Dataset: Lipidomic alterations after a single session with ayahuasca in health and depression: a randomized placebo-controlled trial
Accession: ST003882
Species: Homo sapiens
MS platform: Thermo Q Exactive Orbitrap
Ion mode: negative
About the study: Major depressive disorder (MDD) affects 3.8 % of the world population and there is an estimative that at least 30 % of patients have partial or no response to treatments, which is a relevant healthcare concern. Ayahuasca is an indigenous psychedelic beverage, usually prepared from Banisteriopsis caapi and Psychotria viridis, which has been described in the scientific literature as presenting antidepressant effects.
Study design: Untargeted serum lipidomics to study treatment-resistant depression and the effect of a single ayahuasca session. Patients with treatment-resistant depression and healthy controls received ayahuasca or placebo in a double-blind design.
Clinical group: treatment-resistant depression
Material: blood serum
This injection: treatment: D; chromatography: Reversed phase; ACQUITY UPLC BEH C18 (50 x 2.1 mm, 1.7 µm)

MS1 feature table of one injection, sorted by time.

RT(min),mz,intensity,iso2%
4.97,147.0134,8.6e4,-
5.00,217.0130,2.7e5,-
5.00,410.1623,9.8e4,-
5.00,219.9990,9.5e4,-
5.00,173.0454,8.8e4,-
5.02,616.3255,8.7e4,-
5.03,231.9432,8.9e4,-
5.06,230.0280,1.0e5,-
5.07,141.0124,2.7e5,-
5.07,146.9603,1.8e5,-
5.07,243.9529,1.5e5,-
5.07,140.9731,1.4e5,-
5.07,146.9738,8.4e4,-
5.08,217.0130,3.0e5,-
5.08,146.9720,2.0e5,-
5.08,125.9001,1.2e5,-
5.09,197.9631,2.4e5,-
5.09,142.9097,9.8e4,-
5.09,412.9503,8.8e4,-
5.09,285.2070,8.3e4,-
5.09,147.9701,8.1e4,-
5.09,149.0094,7.9e4,-
5.10,141.0243,1.2e5,-
5.10,396.1459,8.7e4,-
5.10,415.2335,8.3e4,-
5.10,257.1029,8.0e4,-
5.12,552.3303,1.4e5,-
5.12,175.0975,7.9e4,-
5.13,141.0625,1.4e5,-
5.13,116.0798,8.0e4,-
5.14,125.0432,1.3e5,-
5.15,188.0353,1.8e5,-
5.19,233.9785,1.1e5,-
5.19,347.8781,9.0e4,-
5.20,602.3462,4.7e5,-
5.20,141.0612,1.4e5,-
5.20,168.0302,8.7e4,-
5.20,417.3223,8.1e4,-
5.21,216.9196,1.3e5,-
5.21,246.9942,1.1e5,-
5.21,297.2799,7.9e4,-
5.22,178.0954,9.5e4,-
5.22,145.0870,8.4e4,-
5.24,375.2751,3.2e5,-
5.25,216.9884,1.4e5,-
5.25,217.0875,1.4e5,-
5.25,465.2796,1.0e5,-
5.25,276.9313,9.6e4,-
5.26,352.9487,1.0e5,-
5.27,217.0137,2.9e5,-
5.30,140.9128,1.5e5,-
5.30,567.2245,1.2e5,-
5.30,361.1869,8.4e4,-
5.30,229.1077,8.0e4,-
5.31,216.9176,1.7e5,-
5.31,624.2357,9.7e4,-
5.31,391.3154,9.5e4,-
5.32,467.2861,2.5e5,-
5.32,131.0615,8.2e4,-
5.33,274.9621,9.4e4,-
5.35,146.9602,1.7e5,-
5.35,223.7981,8.8e4,-
5.36,371.1706,1.1e5,-
5.36,457.9983,9.9e4,-
5.36,240.9454,8.1e4,-
5.37,538.9984,2.1e5,-
5.37,125.9000,1.1e5,-
5.37,572.8047,9.1e4,-
5.37,249.1497,8.5e4,-
5.38,217.0134,3.3e5,-
5.38,548.2575,1.4e5,-
5.38,178.9631,1.2e5,-
5.39,225.1133,8.6e4,-
5.39,165.0407,8.4e4,-
5.41,520.2816,3.4e5,-
5.41,132.9234,1.3e5,-
5.42,100.9336,3.8e5,-
5.42,275.0262,1.3e5,-
5.42,156.9809,1.1e5,-
5.42,299.1497,1.1e5,-
5.42,866.5897,1.1e5,-
5.42,378.9850,1.1e5,-
5.42,113.9262,1.1e5,-
5.42,313.1651,1.0e5,-
5.42,173.0455,1.0e5,-
5.42,300.2626,9.1e4,-
5.43,591.2797,4.4e5,-
5.43,541.3231,2.4e5,-
5.43,620.2983,1.5e5,-
5.43,239.1287,1.5e5,-
5.43,231.0873,1.1e5,-
5.43,183.0329,1.0e5,-
5.43,255.1238,9.3e4,-
5.43,445.2424,8.4e4,-
5.44,213.0257,2.9e5,-
5.44,337.2361,2.2e5,-
5.44,265.1481,2.2e5,-
5.44,207.0121,2.1e5,-
5.44,228.0453,1.9e5,-
5.44,417.2124,1.9e5,-
5.44,393.2682,1.8e5,-
5.44,494.3413,1.5e5,-
5.44,140.9721,1.4e5,-
5.44,137.0245,1.3e5,-
5.44,639.2639,1.2e5,-
5.44,185.0277,1.2e5,-
5.44,227.1290,1.2e5,-
5.44,217.1080,1.2e5,-
5.44,257.1395,1.2e5,-
5.44,141.0920,1.1e5,-
5.44,257.1030,1.1e5,-
5.44,565.2687,1.0e5,-
5.44,223.0279,9.6e4,-
5.44,403.1971,9.0e4,-
5.44,113.0609,8.3e4,-
5.44,213.0155,8.1e4,-
5.45,390.3144,4.6e5,-
5.45,389.0874,3.9e5,-
5.45,217.0127,3.5e5,-
5.45,377.0582,3.5e5,-
5.45,326.1876,3.1e5,-
5.45,372.2751,2.6e5,-
5.45,613.5408,2.3e5,-
5.45,215.0925,2.1e5,-
5.45,445.2575,2.0e5,-
5.45,168.0197,1.8e5,-
5.45,259.1187,1.8e5,-
5.45,259.1551,1.5e5,-
5.45,339.2902,1.4e5,-
5.45,329.1606,1.4e5,-
5.45,155.1077,1.3e5,-
5.45,407.2651,1.2e5,-
5.45,122.0329,1.2e5,-
5.45,163.0400,1.2e5,-
5.45,497.3148,1.0e5,-
5.45,139.0070,9.9e4,-
5.45,161.0454,9.9e4,-
5.45,279.0392,9.3e4,-
5.45,214.1893,8.8e4,-
5.45,415.2333,8.6e4,-
5.47,280.9740,4.8e5,-
5.47,392.2655,3.4e5,-
5.47,389.5019,3.3e5,-
5.47,118.9182,3.3e5,-
5.47,585.5097,2.4e5,-
5.47,340.2030,2.4e5,-
5.47,282.9712,2.0e5,-
5.47,361.0123,1.9e5,-
5.47,593.2772,1.8e5,-
5.47,381.3374,1.8e5,-
5.47,280.2363,1.6e5,-
5.47,423.3845,1.5e5,-
5.47,126.9872,1.5e5,-
5.47,273.1344,1.3e5,-
5.47,287.0446,1.2e5,-
5.47,255.9606,1.2e5,-
5.47,315.1811,9.9e4,-
5.47,291.0078,9.6e4,-
5.47,542.2994,9.3e4,-
5.47,331.1758,9.3e4,-
5.47,229.1442,9.0e4,-
5.47,298.1562,8.9e4,-
5.48,618.2984,4.6e5,-
5.48,355.0108,4.5e5,-
5.48,615.3237,3.5e5,-
5.48,513.3021,3.5e5,31
5.48,312.1720,3.2e5,-
5.48,141.0111,2.8e5,-
5.48,141.0224,2.8e5,-
5.48,661.5267,2.4e5,-
5.48,463.0123,2.2e5,-
5.48,381.0323,1.9e5,-
5.48,483.2621,1.8e5,-
5.48,453.2890,1.7e5,-
5.48,202.9969,1.4e5,-
5.48,431.2285,1.2e5,-
5.48,871.6914,1.1e5,-
5.48,186.1136,1.1e5,-
5.48,303.1447,1.1e5,-
5.48,413.2206,9.6e4,-
5.49,496.3131,2.3e5,-
5.49,441.0179,2.0e5,-
5.49,531.2842,2.0e5,-
5.49,532.9814,1.7e5,-
5.49,351.2206,1.7e5,-
5.49,373.1868,1.6e5,-
5.49,510.3283,1.5e5,-
5.49,271.1189,1.5e5,-
5.49,131.0613,1.1e5,-
5.49,345.1553,9.8e4,-
5.49,156.9515,9.1e4,-
5.49,522.2388,8.4e4,-
5.49,542.3202,8.4e4,-
5.50,491.2444,3.7e5,-
5.50,267.2330,2.1e5,-
5.50,275.0263,1.4e5,-
5.50,547.3112,1.3e5,-
5.50,221.9994,1.2e5,-
5.50,243.1601,9.7e4,-
5.50,176.9809,9.6e4,-
